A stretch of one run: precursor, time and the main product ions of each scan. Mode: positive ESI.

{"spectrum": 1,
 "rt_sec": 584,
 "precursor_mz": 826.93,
 "mz": [708.242, 725.757, 754.904, 773.022, 781.037, 782.356, 790.425, 804.423, 808.261, 809.116],
 "intensity": [84, 112, 77, 84, 116, 196, 121, 88, 999, 477]}

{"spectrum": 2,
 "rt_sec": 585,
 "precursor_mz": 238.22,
 "mz": [108.998, 128.085, 130.092, 192.085, 210.130, 220.124, 221.183],
 "intensity": [93, 999, 92, 44, 44, 514, 53]}

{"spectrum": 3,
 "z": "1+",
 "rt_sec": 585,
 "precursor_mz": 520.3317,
 "mz": [477.270, 485.072, 486.152, 503.204, 504.226],
 "intensity": [104, 77, 42, 931, 999]}

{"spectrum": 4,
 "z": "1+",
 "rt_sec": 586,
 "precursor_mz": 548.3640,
 "mz": [503.232, 504.343, 513.017, 530.164, 531.161],
 "intensity": [999, 75, 50, 353, 168]}

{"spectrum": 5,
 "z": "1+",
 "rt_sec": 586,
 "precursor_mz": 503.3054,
 "mz": [176.927, 265.159, 309.039, 371.103, 397.192, 415.177, 441.305, 459.149, 485.147, 486.026],
 "intensity": [278, 102, 96, 118, 105, 206, 110, 355, 999, 321]}

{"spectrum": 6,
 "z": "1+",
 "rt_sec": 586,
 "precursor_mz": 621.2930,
 "mz": [259.239, 304.034, 426.158, 500.321, 559.211, 560.239, 577.399, 585.306, 603.290, 604.229],
 "intensity": [70, 86, 194, 62, 81, 73, 69, 100, 999, 194]}

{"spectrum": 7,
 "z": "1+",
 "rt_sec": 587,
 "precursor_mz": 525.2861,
 "mz": [463.290, 479.033, 481.264, 482.309, 488.236, 489.171, 490.126, 493.143, 507.140, 508.287],
 "intensity": [72, 102, 132, 50, 54, 186, 111, 68, 999, 418]}

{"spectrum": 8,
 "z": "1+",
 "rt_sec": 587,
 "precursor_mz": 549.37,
 "mz": [309.180, 485.225, 503.224, 504.247, 505.212, 513.111, 514.054, 531.163, 532.149],
 "intensity": [46, 48, 999, 383, 81, 59, 49, 524, 218]}

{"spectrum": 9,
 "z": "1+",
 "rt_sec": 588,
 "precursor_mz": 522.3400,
 "mz": [460.231, 461.156, 478.129, 479.246, 486.167, 487.071, 503.401, 504.225, 505.180, 513.444],
 "intensity": [103, 61, 159, 74, 136, 90, 57, 999, 998, 47]}

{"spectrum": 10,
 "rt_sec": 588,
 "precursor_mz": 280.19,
 "mz": [152.127, 166.102, 206.082, 234.206, 236.141, 244.084, 248.092, 262.094, 263.136],
 "intensity": [49, 342, 63, 187, 95, 67, 51, 999, 129]}

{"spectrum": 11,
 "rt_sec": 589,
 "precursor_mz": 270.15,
 "mz": [170.019, 184.051, 202.080, 210.106, 224.054, 226.081, 234.018, 242.249, 252.132, 252.992],
 "intensity": [749, 108, 154, 228, 460, 176, 358, 106, 999, 127]}

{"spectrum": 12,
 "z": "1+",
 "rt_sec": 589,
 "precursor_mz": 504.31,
 "mz": [442.235, 458.099, 460.212, 468.189, 468.992, 472.017, 485.452, 486.186, 487.120, 494.921],
 "intensity": [92, 79, 204, 110, 74, 89, 81, 999, 390, 61]}

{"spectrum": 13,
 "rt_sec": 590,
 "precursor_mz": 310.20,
 "mz": [246.118, 250.229, 264.229, 266.083, 274.179, 275.036, 282.086, 292.046, 293.213, 294.166],
 "intensity": [80, 80, 229, 193, 78, 71, 70, 999, 197, 61]}

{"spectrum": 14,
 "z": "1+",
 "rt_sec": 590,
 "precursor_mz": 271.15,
 "mz": [170.020, 170.996, 185.094, 197.066, 211.100, 225.212, 227.193, 235.115, 243.035, 253.083],
 "intensity": [163, 323, 67, 60, 139, 242, 140, 168, 100, 999]}

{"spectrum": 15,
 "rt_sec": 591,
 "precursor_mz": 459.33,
 "mz": [397.316, 414.259, 415.210, 416.312, 423.100, 424.186, 427.162, 441.125, 442.138, 449.892],
 "intensity": [82, 70, 120, 113, 112, 105, 91, 999, 410, 69]}

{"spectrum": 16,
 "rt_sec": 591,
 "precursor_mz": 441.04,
 "mz": [378.096, 395.092, 396.187, 397.122, 404.215, 405.139, 410.240, 422.216, 423.120, 424.169],
 "intensity": [145, 96, 141, 162, 125, 203, 105, 823, 999, 130]}

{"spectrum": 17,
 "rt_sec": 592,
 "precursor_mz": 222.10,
 "mz": [87.997, 97.905, 101.996, 116.106, 129.973, 147.997, 178.130, 179.977, 203.101, 203.996],
 "intensity": [132, 68, 67, 204, 263, 715, 73, 113, 67, 999]}

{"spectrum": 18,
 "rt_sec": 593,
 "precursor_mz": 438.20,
 "mz": [218.214, 376.240, 392.147, 394.204, 402.211, 403.159, 408.200, 419.206, 420.186, 421.148],
 "intensity": [116, 149, 101, 142, 192, 99, 94, 164, 999, 269]}

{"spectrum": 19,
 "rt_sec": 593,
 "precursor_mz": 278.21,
 "mz": [174.146, 178.133, 218.105, 232.077, 232.995, 234.004, 236.086, 242.186, 260.084, 261.110],
 "intensity": [216, 577, 83, 113, 144, 141, 160, 64, 999, 110]}

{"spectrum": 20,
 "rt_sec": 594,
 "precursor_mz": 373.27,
 "mz": [137.979, 156.059, 188.058, 355.151, 356.130],
 "intensity": [74, 109, 999, 145, 108]}

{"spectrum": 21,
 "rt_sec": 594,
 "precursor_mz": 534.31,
 "mz": [472.240, 488.035, 490.253, 491.285, 498.284, 499.120, 503.243, 515.346, 516.211, 517.191],
 "intensity": [95, 88, 112, 58, 126, 135, 42, 58, 846, 999]}

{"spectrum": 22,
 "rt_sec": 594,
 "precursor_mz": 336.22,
 "mz": [274.116, 276.177, 290.096, 291.197, 292.123, 300.122, 301.132, 304.105, 318.106, 319.064],
 "intensity": [79, 57, 173, 67, 87, 123, 87, 66, 999, 229]}

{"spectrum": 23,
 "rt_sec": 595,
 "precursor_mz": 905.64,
 "mz": [715.142, 818.470, 822.031, 851.940, 860.155, 861.210, 869.260, 873.265, 887.273, 895.654],
 "intensity": [87, 76, 91, 111, 129, 164, 108, 219, 999, 95]}

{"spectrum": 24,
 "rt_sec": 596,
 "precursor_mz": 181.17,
 "mz": [58.981, 121.037, 123.063, 124.077, 135.017, 137.104, 138.029, 139.064, 162.959, 164.061],
 "intensity": [95, 56, 999, 52, 105, 48, 50, 127, 455, 242]}

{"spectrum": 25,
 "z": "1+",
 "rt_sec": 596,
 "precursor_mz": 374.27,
 "mz": [156.149, 188.034, 189.027, 328.120, 329.106, 330.206, 331.159, 338.139, 356.172, 357.067],
 "intensity": [97, 999, 256, 88, 105, 136, 90, 98, 736, 350]}

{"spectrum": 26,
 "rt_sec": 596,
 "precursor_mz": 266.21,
 "mz": [150.069, 180.067, 192.174, 206.148, 220.137, 222.130, 230.183, 238.106, 248.139, 248.984],
 "intensity": [64, 97, 282, 104, 137, 91, 59, 44, 999, 116]}

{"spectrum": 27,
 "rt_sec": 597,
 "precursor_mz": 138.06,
 "mz": [95.906, 96.869, 110.008, 116.952, 119.889, 121.015],
 "intensity": [709, 145, 532, 44, 999, 199]}

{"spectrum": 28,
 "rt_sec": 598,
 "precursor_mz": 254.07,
 "mz": [88.012, 102.058, 148.122, 161.971, 180.068, 207.958, 218.071, 235.071, 236.058, 237.057],
 "intensity": [162, 162, 245, 145, 146, 123, 126, 461, 999, 181]}

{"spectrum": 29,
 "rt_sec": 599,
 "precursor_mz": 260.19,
 "mz": [156.093, 214.094, 215.051, 216.113, 218.072, 224.204, 231.968, 242.047, 243.104, 245.185],
 "intensity": [999, 231, 100, 141, 506, 69, 134, 620, 300, 102]}

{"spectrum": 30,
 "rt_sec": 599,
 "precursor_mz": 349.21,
 "mz": [215.108, 229.157, 276.744, 303.061, 305.209, 313.237, 331.092, 332.113, 340.294, 340.975],
 "intensity": [651, 98, 87, 172, 163, 135, 999, 192, 596, 99]}

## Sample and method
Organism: Ircinia campana
Instrument: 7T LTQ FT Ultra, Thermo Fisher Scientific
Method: reverse phase LC, positive ESI, FT-ICR
Material: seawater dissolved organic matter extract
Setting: near-shore hard bottom reef
Treatment: exhalent seawater
Data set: MetaboLights MTBLS281 - GNPS Sponge exhalent seawater contains a unique chemical profile of dissolved organic matter
Repository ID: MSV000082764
